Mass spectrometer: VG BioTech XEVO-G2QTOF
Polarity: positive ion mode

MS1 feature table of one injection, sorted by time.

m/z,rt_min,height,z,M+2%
201.056,4.20,5.3e2,-,-
224.071,4.21,5.8e2,-,-
350.004,4.21,3.9e2,-,-
193.047,4.21,4.8e2,-,-
154.988,4.21,4.3e2,-,-
219.102,4.21,3.3e2,-,-
229.974,4.22,4.0e2,-,-
193.049,4.22,6.8e2,-,-
379.043,4.22,9.6e2,-,-
169.977,4.22,3.6e2,-,-
1076.157,4.22,4.6e2,1,-
436.039,4.22,3.4e2,-,-
177.047,4.22,5.9e2,-,-
163.039,4.23,9.4e2,-,-
1415.248,4.23,5.1e2,-,-
350.008,4.23,3.9e2,-,-
545.135,4.23,3.7e2,-,-
413.014,4.23,3.5e2,-,-
735.087,4.23,7.2e2,1,40
679.159,4.23,6.2e2,1,-
518.130,4.23,4.6e2,-,-
363.069,4.23,4.4e2,-,-
392.037,4.23,4.3e2,-,-
226.084,4.23,4.1e2,-,-
503.119,4.23,5.1e2,-,-
385.127,4.23,4.2e2,-,-
1415.229,4.23,3.4e2,-,-
527.100,4.23,9.0e2,-,-
1076.175,4.23,5.6e2,1,-
547.145,4.23,5.3e2,1,-
601.072,4.23,4.5e2,-,-
358.119,4.23,4.1e2,-,-
514.105,4.23,3.9e2,-,-
379.037,4.24,9.4e2,-,-
681.185,4.24,5.7e2,-,-
441.147,4.24,5.2e2,-,-
736.092,4.24,3.8e2,-,-
206.055,4.24,3.5e2,-,-
379.049,4.24,9.5e2,-,-
192.041,4.24,5.6e2,-,-
